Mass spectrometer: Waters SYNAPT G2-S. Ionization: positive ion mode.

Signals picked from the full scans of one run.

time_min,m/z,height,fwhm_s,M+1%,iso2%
0.30,273.890,3.0e2,16,-,-
0.37,189.944,2.4e2,16,-,-
0.77,157.061,1.3e3,24,-,-
0.77,203.051,1.3e3,12,-,-
0.77,111.055,1.2e3,29,-,-
0.77,166.098,1.2e3,12,-,-
0.86,126.029,9.6e2,17,-,-
0.86,114.055,7.7e2,29,-,-
0.86,173.092,7.6e2,21,-,-
0.91,451.004,1.3e3,17,-,-
0.91,158.093,1.3e3,21,-,-
0.91,261.988,1.2e3,20,-,-
0.91,278.122,1.1e3,17,-,-
0.91,228.084,9.9e2,29,-,-
0.91,368.104,8.1e2,29,-,-
1.00,328.186,1.4e3,15,-,-
1.00,319.090,1.3e3,15,-,-
1.00,126.055,1.2e3,25,-,-
1.00,220.064,1.2e3,21,-,-
1.00,188.128,8.9e2,24,-,-
1.05,123.055,1.4e3,29,-,-
1.05,269.160,1.2e3,24,-,-
1.05,197.005,1.1e3,20,-,-
1.05,314.085,1.1e3,49,-,-
1.05,122.060,5.7e2,40,-,-
1.11,213.037,1.4e3,25,-,-
1.11,167.032,1.3e3,42,-,-
1.11,376.111,8.7e2,15,-,-
1.11,312.105,8.7e2,17,-,-
1.11,142.064,7.4e2,24,-,-
1.11,183.064,7.0e2,24,-,-
1.11,209.154,5.7e2,28,-,-
1.19,288.120,1.1e3,13,-,-
1.19,267.133,7.0e2,24,-,-
1.19,325.088,6.0e2,17,-,-
1.25,279.093,1.4e3,37,-,-
1.25,281.074,8.9e2,17,-,-
1.25,283.165,7.5e2,17,-,-
1.25,339.093,5.6e2,17,-,-
1.25,329.054,4.6e2,17,-,-
1.25,235.169,3.9e2,25,-,-
1.33,237.221,6.1e2,40,-,-
1.33,209.191,5.5e2,40,-,-
1.39,166.122,1.4e3,20,-,-
1.39,324.060,1.1e3,37,-,-
1.39,345.078,6.7e2,24,-,-
1.39,258.133,5.4e2,17,-,-
1.39,234.964,4.8e2,25,-,-
1.47,119.017,1.4e3,20,-,-
1.47,283.079,8.6e2,33,-,-
1.47,159.957,7.5e2,24,-,-
1.47,302.068,6.7e2,35,-,-
1.53,113.964,1.2e3,37,-,-
1.59,259.076,1.3e3,29,-,-
1.59,137.988,7.8e2,28,-,-
1.67,392.096,8.1e2,12,-,-
1.81,307.166,1.3e3,29,-,-
1.81,111.044,1.2e3,29,-,-
1.87,383.094,1.2e3,43,-,-
1.95,169.050,1.4e3,33,-,-
2.22,251.163,1.2e3,38,-,-
2.22,250.107,9.9e2,29,-,-
2.44,312.083,1.3e3,61,-,-
2.44,308.149,1.3e3,24,-,-
2.44,351.141,1.1e3,33,-,-
2.44,317.149,8.5e2,24,-,-
2.50,123.117,1.2e3,58,-,-
2.50,251.088,9.6e2,32,-,-
2.50,203.106,6.7e2,53,-,-
2.56,399.163,1.4e3,37,-,-
2.56,299.160,9.0e2,53,-,-
2.64,445.169,1.1e3,29,-,-
2.64,168.080,1.0e3,24,-,-
2.70,401.179,1.1e3,32,-,-
2.78,223.132,1.1e3,32,-,-
2.78,163.112,1.0e3,53,-,-
2.78,194.002,7.7e2,17,-,-
2.84,171.149,9.2e2,41,-,-
2.84,185.131,5.9e2,32,-,-
2.98,179.107,1.3e3,58,-,-
2.98,237.110,1.2e3,44,-,-
2.98,143.085,1.0e3,41,-,-
2.98,307.151,8.9e2,20,-,-
2.98,441.137,6.9e2,49,-,-
2.98,175.075,6.1e2,29,-,-
2.98,301.074,6.0e2,24,-,-
3.04,339.176,1.4e3,15,-,-
3.04,211.131,1.3e3,20,-,-
3.04,479.118,1.1e3,24,-,-
3.04,126.971,1.0e3,24,-,-
3.04,161.132,9.2e2,44,-,-
3.04,288.103,8.4e2,25,-,-
3.04,277.141,6.3e2,37,-,-
3.12,139.988,1.3e3,24,-,-
3.12,125.986,5.8e2,24,-,-
3.18,219.065,1.3e3,29,-,-
3.26,421.077,1.3e3,29,-,-
3.32,139.978,1.2e3,15,-,-
3.32,247.112,1.2e3,15,-,-
3.32,148.101,1.1e3,15,-,-
